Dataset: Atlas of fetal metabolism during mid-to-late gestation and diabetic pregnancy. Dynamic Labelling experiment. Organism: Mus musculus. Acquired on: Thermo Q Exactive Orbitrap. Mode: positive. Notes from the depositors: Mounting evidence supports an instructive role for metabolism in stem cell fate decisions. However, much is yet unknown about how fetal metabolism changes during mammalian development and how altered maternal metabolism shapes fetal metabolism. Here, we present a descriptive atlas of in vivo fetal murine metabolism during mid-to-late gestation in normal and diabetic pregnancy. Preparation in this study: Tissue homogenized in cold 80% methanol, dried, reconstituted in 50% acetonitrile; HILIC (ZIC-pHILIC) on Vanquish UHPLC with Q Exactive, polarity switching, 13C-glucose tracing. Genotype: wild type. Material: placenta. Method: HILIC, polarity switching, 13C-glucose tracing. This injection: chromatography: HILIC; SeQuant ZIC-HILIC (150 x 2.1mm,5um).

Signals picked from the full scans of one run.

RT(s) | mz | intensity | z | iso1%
560 | 143.1177 | 6.7e3 | - | -
560 | 94.0654 | 5.0e3 | - | -
560 | 715.8860 | 4.6e3 | - | -
560 | 287.0374 | 4.6e3 | - | -
560 | 158.0962 | 4.2e3 | - | -
564 | 551.9652 | 8.2e4 | 1 | 13
564 | 426.9900 | 4.0e4 | - | -
564 | 290.1450 | 4.0e4 | - | -
564 | 573.9471 | 3.2e4 | - | -
564 | 262.1387 | 2.4e4 | - | -
564 | 448.9717 | 2.3e4 | - | -
564 | 97.0287 | 1.4e4 | - | -
564 | 144.1380 | 3.6e3 | - | -
567 | 667.2266 | 2.5e4 | 1 | 35
567 | 998.3001 | 9.7e3 | - | -
567 | 376.0169 | 4.7e3 | - | -
567 | 264.8886 | 4.6e3 | - | -
567 | 156.0418 | 4.2e3 | - | -
567 | 180.1015 | 3.9e3 | - | -
567 | 210.0721 | 3.8e3 | - | -
571 | 993.7049 | 8.3e4 | - | -
571 | 689.2088 | 8.0e4 | 1 | 28
571 | 709.6461 | 7.1e4 | 1 | 42
571 | 684.2534 | 6.7e4 | 1 | 25
571 | 993.9048 | 6.2e4 | - | -
571 | 710.5050 | 6.0e4 | - | -
571 | 192.0499 | 5.0e4 | - | -
571 | 621.8182 | 4.3e4 | - | -
571 | 621.0665 | 4.1e4 | - | -
571 | 994.1063 | 4.1e4 | - | -
571 | 993.1031 | 2.9e4 | - | -
571 | 325.1118 | 2.3e4 | - | -
571 | 831.7503 | 1.6e4 | 3 | 91
571 | 220.9245 | 1.5e4 | - | -
571 | 831.5832 | 1.4e4 | 3 | 132
571 | 649.2167 | 1.4e4 | - | -
571 | 621.9429 | 1.4e4 | - | -
571 | 998.0997 | 1.1e4 | - | -
571 | 242.9067 | 1.0e4 | - | -
571 | 174.0395 | 9.4e3 | - | -
571 | 78.8966 | 8.3e3 | - | -
571 | 78.8807 | 8.2e3 | - | -
571 | 705.1818 | 7.1e3 | - | -
571 | 711.1900 | 6.9e3 | - | -
571 | 78.8647 | 6.5e3 | - | -
571 | 78.9125 | 6.5e3 | - | -
571 | 237.0758 | 4.4e3 | - | -
571 | 235.0752 | 4.3e3 | - | -
571 | 406.2017 | 4.3e3 | - | -
574 | 993.3035 | 6.6e4 | 1 | 37
574 | 304.1605 | 5.5e4 | - | -
574 | 276.1546 | 5.3e4 | - | -
574 | 744.0803 | 5.1e4 | - | -
574 | 827.7521 | 3.8e4 | 1 | 81
574 | 234.0718 | 1.2e4 | - | -
574 | 997.9002 | 1.1e4 | - | -
574 | 192.0240 | 9.2e3 | - | -
574 | 997.7008 | 8.7e3 | - | -
574 | 713.0729 | 6.9e3 | - | -
574 | 809.1661 | 6.9e3 | - | -
574 | 707.6462 | 5.9e3 | - | -
574 | 296.0509 | 5.4e3 | - | -
574 | 332.8676 | 4.7e3 | - | -
577 | 144.9272 | 5.8e4 | - | -
577 | 234.9171 | 3.2e4 | - | -
577 | 168.9458 | 2.0e4 | - | -
577 | 274.9096 | 1.8e4 | - | -
577 | 372.5436 | 1.4e4 | - | -
577 | 266.8962 | 1.1e4 | - | -
577 | 156.9483 | 1.0e4 | - | -
577 | 166.9746 | 9.5e3 | - | -
577 | 250.8913 | 7.3e3 | - | -
577 | 252.0245 | 5.7e3 | - | -
577 | 191.0530 | 5.3e3 | - | -
577 | 112.1187 | 5.0e3 | - | -
581 | 404.0242 | 4.9e4 | - | -
581 | 260.1961 | 3.6e4 | - | -
581 | 230.9637 | 2.6e4 | - | -
581 | 221.1488 | 2.5e4 | - | -
581 | 426.0061 | 1.2e4 | - | -
581 | 161.1283 | 7.9e3 | - | -
581 | 619.0654 | 6.7e3 | - | -
581 | 461.1374 | 5.7e3 | - | -
584 | 186.9999 | 6.5e4 | - | -
584 | 208.9820 | 3.4e4 | - | -
584 | 140.9945 | 3.4e4 | - | -
584 | 305.0971 | 1.4e4 | - | -
588 | 148.0601 | 4.2e4 | - | -
588 | 327.0787 | 3.9e4 | - | -
588 | 126.0913 | 2.1e4 | - | -
588 | 238.0375 | 2.0e4 | - | -
588 | 799.0507 | 1.8e4 | - | -
588 | 228.1228 | 1.0e4 | - | -
588 | 226.1068 | 8.8e3 | - | -
588 | 225.1229 | 6.9e3 | - | -
588 | 119.0854 | 6.4e3 | - | -
588 | 146.0809 | 6.3e3 | - | -
588 | 240.1704 | 5.8e3 | - | -
588 | 80.0499 | 5.3e3 | - | -
588 | 212.0716 | 5.1e3 | - | -
588 | 240.1224 | 4.6e3 | - | -
591 | 755.0884 | 8.4e4 | 1 | 24
591 | 484.1156 | 8.3e4 | - | -
591 | 130.0498 | 7.6e4 | - | -
591 | 711.1246 | 7.6e4 | - | -
591 | 733.1067 | 7.5e4 | - | -
591 | 188.1753 | 6.9e4 | - | -
591 | 651.1135 | 6.1e4 | - | -
591 | 213.0939 | 5.7e4 | - | -
591 | 308.0904 | 5.5e4 | - | -
591 | 590.0884 | 5.4e4 | 1 | 22
591 | 679.1029 | 4.2e4 | 1 | 34
591 | 70.5705 | 3.8e4 | - | -
591 | 298.5695 | 3.1e4 | - | -
591 | 142.0860 | 3.1e4 | - | -
591 | 777.0697 | 2.7e4 | - | -
591 | 348.0694 | 2.6e4 | - | -
591 | 190.1071 | 2.4e4 | - | -
591 | 168.0686 | 2.3e4 | - | -
591 | 484.2755 | 2.3e4 | - | -
591 | 186.1232 | 2.2e4 | - | -
591 | 892.2882 | 2.1e4 | - | -
591 | 154.0860 | 1.9e4 | - | -
591 | 112.1163 | 1.8e4 | - | -
591 | 315.0788 | 1.4e4 | - | -
591 | 466.0123 | 1.3e4 | - | -
591 | 222.1120 | 1.0e4 | - | -
591 | 218.1099 | 1.0e4 | - | -
591 | 230.2469 | 1.0e4 | - | -
591 | 153.1020 | 9.6e3 | - | -
591 | 157.0969 | 9.5e3 | - | -
591 | 230.0952 | 9.2e3 | - | -
591 | 256.2627 | 8.8e3 | - | -
591 | 420.3175 | 8.4e3 | - | -
591 | 712.2172 | 8.2e3 | - | -
591 | 691.0587 | 8.0e3 | - | -
591 | 197.1533 | 7.6e3 | - | -
591 | 156.1381 | 6.4e3 | - | -
591 | 89.0713 | 6.2e3 | - | -
591 | 157.1221 | 6.2e3 | - | -
591 | 112.1175 | 6.2e3 | - | -
591 | 234.1330 | 6.0e3 | - | -
591 | 124.0756 | 5.9e3 | - | -
591 | 187.1073 | 5.2e3 | - | -
591 | 242.1574 | 5.0e3 | - | -
591 | 280.0958 | 5.0e3 | - | -
591 | 370.2324 | 4.8e3 | - | -
594 | 669.0768 | 5.1e4 | 1 | 57
594 | 190.0495 | 4.2e4 | - | -
594 | 313.0632 | 4.1e4 | - | -
594 | 170.0960 | 3.7e4 | - | -
594 | 194.1172 | 3.3e4 | - | -
594 | 277.1023 | 3.3e4 | - | -
594 | 338.3405 | 2.8e4 | 1 | 33
594 | 262.0498 | 2.6e4 | - | -
594 | 134.0446 | 2.4e4 | - | -
594 | 212.0780 | 2.2e4 | - | -
594 | 829.2800 | 2.1e4 | - | -
594 | 309.1647 | 1.9e4 | - | -
594 | 159.1126 | 1.7e4 | - | -
594 | 612.0688 | 1.7e4 | - | -
594 | 228.1952 | 1.6e4 | - | -
594 | 423.1818 | 1.5e4 | - | -
594 | 147.0801 | 1.2e4 | - | -
594 | 158.0809 | 1.1e4 | - | -
594 | 112.0757 | 9.5e3 | - | -
594 | 213.1593 | 8.9e3 | - | -
594 | 220.1323 | 7.9e3 | - | -
594 | 821.0359 | 7.5e3 | - | -
594 | 536.1635 | 7.5e3 | - | -
594 | 166.0860 | 7.0e3 | - | -
594 | 136.0755 | 6.9e3 | - | -
594 | 870.3047 | 5.9e3 | - | -
594 | 158.1649 | 5.7e3 | - | -
594 | 198.1123 | 5.7e3 | - | -
594 | 140.1067 | 5.1e3 | - | -
598 | 262.8872 | 5.6e4 | - | -
598 | 278.5717 | 4.7e4 | - | -
598 | 400.1441 | 3.7e4 | - | -
598 | 284.8691 | 3.5e4 | - | -
598 | 846.3062 | 2.9e4 | 1 | 35
598 | 851.2609 | 2.3e4 | 1 | 36
598 | 183.9648 | 2.2e4 | - | -
598 | 263.0865 | 2.1e4 | - | -
598 | 306.8508 | 1.7e4 | - | -
598 | 245.0762 | 1.5e4 | - | -
598 | 382.8357 | 1.4e4 | - | -
598 | 354.0252 | 1.4e4 | - | -
598 | 578.1183 | 1.2e4 | - | -
598 | 84.0448 | 1.0e4 | - | -
598 | 130.1225 | 8.5e3 | - | -
598 | 220.8864 | 7.7e3 | - | -
601 | 204.9127 | 4.5e4 | - | -
601 | 355.0178 | 2.2e4 | - | -
601 | 180.8942 | 1.9e4 | - | -
601 | 284.8783 | 1.7e4 | - | -
601 | 270.8840 | 1.5e4 | - | -
601 | 386.2304 | 1.4e4 | - | -
604 | 227.1150 | 1.6e4 | - | -
608 | 220.9246 | 1.4e4 | - | -
608 | 249.0709 | 1.2e4 | - | -
608 | 242.9066 | 1.1e4 | - | -
608 | 207.9717 | 8.9e3 | - | -
608 | 242.8778 | 7.8e3 | - | -
608 | 284.8879 | 7.3e3 | - | -
608 | 262.9060 | 7.0e3 | - | -
608 | 121.9661 | 4.9e3 | - | -
608 | 328.8516 | 4.3e3 | - | -
608 | 120.9661 | 4.0e3 | - | -
608 | 213.1842 | 3.3e3 | - | -
611 | 186.9116 | 6.2e4 | - | -
611 | 142.9478 | 5.9e4 | - | -
611 | 226.9038 | 3.7e4 | - | -
611 | 266.8962 | 1.7e4 | - | -
611 | 340.8811 | 1.6e4 | - | -
611 | 185.9900 | 1.0e4 | - | -
611 | 354.0346 | 9.3e3 | - | -
611 | 202.8853 | 9.1e3 | - | -
611 | 204.9222 | 7.8e3 | - | -
611 | 332.8676 | 7.6e3 | - | -
611 | 398.8393 | 6.7e3 | - | -
611 | 306.8698 | 6.2e3 | - | -
611 | 184.9194 | 6.2e3 | - | -
611 | 317.9959 | 4.9e3 | - | -
611 | 247.9639 | 4.7e3 | - | -
611 | 357.9884 | 4.7e3 | - | -
611 | 356.8546 | 4.4e3 | - | -
611 | 246.9210 | 3.7e3 | - | -
611 | 202.1069 | 3.3e3 | - | -
611 | 318.8992 | 3.2e3 | - | -
611 | 304.8807 | 2.9e3 | - | -
615 | 338.0294 | 1.4e4 | - | -
615 | 112.1081 | 1.3e4 | - | -
615 | 180.9036 | 1.1e4 | - | -
615 | 147.1125 | 8.0e3 | - | -
615 | 124.9374 | 7.6e3 | - | -
615 | 264.8885 | 7.1e3 | - | -
615 | 316.1873 | 3.6e3 | - | -
615 | 299.2571 | 2.8e3 | - | -
618 | 112.1089 | 1.3e4 | - | -
618 | 376.0164 | 4.4e3 | - | -
618 | 83.0859 | 4.0e3 | - | -
618 | 124.0869 | 3.2e3 | - | -
618 | 208.9386 | 3.1e3 | - | -
622 | 628.0645 | 7.0e4 | 1 | 20
622 | 650.0461 | 5.4e4 | 1 | 20
622 | 445.1634 | 4.1e4 | 1 | 16
622 | 188.1152 | 3.8e4 | - | -
622 | 672.0280 | 2.6e4 | - | -
622 | 694.0097 | 1.2e4 | - | -
622 | 612.1025 | 1.1e4 | - | -
622 | 234.0887 | 6.8e3 | - | -
622 | 770.0031 | 6.4e3 | - | -
622 | 421.1718 | 6.1e3 | - | -
622 | 461.1370 | 5.3e3 | - | -
622 | 126.0548 | 3.9e3 | - | -
622 | 156.0418 | 3.3e3 | - | -
622 | 183.1378 | 3.2e3 | - | -
622 | 156.9904 | 3.1e3 | - | -
625 | 466.0122 | 4.9e4 | - | -
625 | 487.9941 | 2.5e4 | - | -
625 | 152.0562 | 1.8e4 | - | -
625 | 509.9759 | 1.3e4 | - | -
625 | 194.0978 | 6.7e3 | - | -
625 | 234.0642 | 6.4e3 | - | -
625 | 232.0399 | 5.1e3 | - | -
625 | 423.1815 | 4.2e3 | - | -
625 | 185.1533 | 3.8e3 | - | -
625 | 111.0919 | 3.7e3 | - | -
625 | 171.1009 | 3.7e3 | - | -
625 | 124.1120 | 3.6e3 | - | -
625 | 103.0868 | 3.6e3 | - | -
625 | 388.2528 | 3.1e3 | - | -
625 | 206.0666 | 3.1e3 | - | -
625 | 452.3200 | 3.1e3 | - | -
625 | 151.0863 | 3.0e3 | - | -
625 | 223.1684 | 2.6e3 | - | -
629 | 506.9564 | 4.1e4 | - | -
629 | 528.9379 | 3.1e4 | - | -
629 | 502.0007 | 2.8e4 | - | -
629 | 102.1280 | 2.8e4 | - | -
629 | 550.9198 | 2.0e4 | - | -
629 | 572.9018 | 8.7e3 | - | -
629 | 163.0386 | 3.6e3 | - | -
629 | 228.0060 | 2.9e3 | - | -
632 | 618.0709 | 4.4e3 | - | -
632 | 240.1701 | 4.0e3 | - | -
632 | 120.0556 | 2.9e3 | - | -
636 | 204.1227 | 5.9e4 | - | -
636 | 132.0766 | 5.2e4 | - | -
636 | 163.1155 | 1.8e4 | - | -
636 | 126.0218 | 1.1e4 | - | -
636 | 191.0529 | 4.6e3 | - | -
636 | 101.0712 | 3.6e3 | - | -
639 | 205.1295 | 4.1e4 | - | -
639 | 209.0684 | 3.0e4 | - | -
639 | 537.0973 | 2.7e4 | - | -
639 | 258.1093 | 1.6e4 | - | -
639 | 122.0811 | 1.3e4 | - | -
639 | 306.0743 | 1.1e4 | - | -
639 | 137.0456 | 6.8e3 | - | -
639 | 234.0889 | 6.6e3 | - | -
639 | 198.1234 | 6.3e3 | - | -
639 | 121.0648 | 4.9e3 | - | -
639 | 162.0758 | 4.5e3 | - | -
639 | 133.0858 | 3.3e3 | - | -
639 | 165.0907 | 3.2e3 | - | -
639 | 284.2938 | 2.9e3 | - | -
642 | 258.9794 | 8.3e4 | 1 | 11
642 | 193.0944 | 6.6e4 | - | -
642 | 280.9612 | 3.8e4 | - | -
642 | 483.9902 | 2.9e4 | - | -
642 | 154.9689 | 2.7e4 | - | -
642 | 252.9713 | 2.3e4 | - | -
642 | 230.9898 | 2.0e4 | - | -
642 | 210.0607 | 1.6e4 | - | -
642 | 448.0844 | 1.5e4 | - | -
642 | 289.9797 | 1.4e4 | - | -
642 | 356.9557 | 1.3e4 | - | -
642 | 147.0285 | 1.3e4 | - | -
642 | 320.9535 | 1.2e4 | - | -
642 | 274.9531 | 1.2e4 | - | -
642 | 378.9376 | 1.1e4 | - | -
642 | 132.9871 | 7.4e3 | - | -
642 | 296.9350 | 7.4e3 | - | -
642 | 291.9750 | 6.1e3 | - | -
642 | 386.9249 | 6.1e3 | - | -
642 | 277.0941 | 4.1e3 | - | -
642 | 316.9378 | 4.1e3 | - | -
642 | 141.0655 | 3.8e3 | - | -
642 | 99.0807 | 3.1e3 | - | -
646 | 109.0762 | 5.7e4 | - | -
646 | 169.1219 | 4.9e3 | - | -
646 | 470.0660 | 4.7e3 | - | -
646 | 212.1639 | 3.4e3 | - | -
646 | 110.1047 | 2.7e3 | - | -
646 | 178.0350 | 2.7e3 | - | -
649 | 341.0022 | 1.5e4 | - | -
653 | 371.6033 | 6.1e4 | 2 | 28
653 | 742.1994 | 4.1e4 | - | -
653 | 322.9917 | 3.7e4 | - | -
653 | 328.0739 | 2.3e4 | - | -
653 | 306.0921 | 1.9e4 | - | -
653 | 362.9838 | 1.3e4 | - | -
653 | 384.9657 | 9.2e3 | - | -
653 | 406.9475 | 7.6e3 | - | -
653 | 617.1032 | 4.0e3 | - | -
656 | 266.9657 | 3.3e4 | - | -
656 | 988.4655 | 2.2e4 | - | -
656 | 933.6639 | 2.1e4 | - | -
656 | 933.8839 | 2.0e4 | - | -
656 | 933.6051 | 1.5e4 | - | -
656 | 988.8780 | 1.4e4 | - | -
656 | 988.4057 | 1.3e4 | - | -
656 | 186.1598 | 1.2e4 | - | -
656 | 933.9399 | 1.2e4 | - | -
656 | 988.9934 | 5.9e3 | - | -
656 | 406.2015 | 5.3e3 | - | -
659 | 988.5831 | 2.7e4 | - | -
659 | 988.7616 | 2.3e4 | - | -
659 | 988.6423 | 2.2e4 | - | -
659 | 988.6997 | 2.1e4 | - | -
659 | 933.7740 | 1.7e4 | - | -
659 | 988.5239 | 1.4e4 | - | -
659 | 933.8289 | 1.2e4 | - | -
659 | 988.8182 | 1.2e4 | - | -
659 | 288.9475 | 1.1e4 | - | -
659 | 988.9366 | 1.0e4 | - | -
659 | 933.9959 | 8.4e3 | - | -
659 | 292.8752 | 8.3e3 | - | -
659 | 332.9112 | 7.1e3 | - | -
659 | 310.9293 | 6.8e3 | - | -
659 | 884.5215 | 4.3e3 | - | -
659 | 244.8697 | 3.8e3 | - | -
659 | 168.9894 | 3.6e3 | - | -
659 | 246.9210 | 3.3e3 | - | -
659 | 151.0751 | 2.4e3 | - | -
663 | 933.7173 | 1.5e4 | - | -
663 | 204.1470 | 1.4e4 | - | -
663 | 161.1282 | 8.0e3 | - | -
663 | 284.8878 | 5.3e3 | - | -
663 | 884.7336 | 4.3e3 | - | -
663 | 227.2001 | 3.7e3 | - | -
663 | 354.2091 | 3.3e3 | - | -
663 | 187.0962 | 3.3e3 | - | -
663 | 346.8798 | 2.9e3 | - | -
663 | 370.1846 | 2.9e3 | - | -
663 | 156.0418 | 2.6e3 | - | -
667 | 199.0960 | 3.1e3 | - | -
667 | 175.1186 | 3.0e3 | - | -
670 | 332.8675 | 7.9e3 | - | -
670 | 212.1140 | 5.3e3 | - | -
670 | 115.1230 | 4.6e3 | - | -
670 | 112.1193 | 3.8e3 | - | -
670 | 204.9125 | 2.9e3 | - | -
670 | 138.0660 | 2.7e3 | - | -
673 | 152.0703 | 2.9e3 | - | -
677 | 301.1514 | 1.9e4 | - | -
677 | 112.1081 | 1.1e4 | - | -
677 | 920.6769 | 1.0e4 | - | -
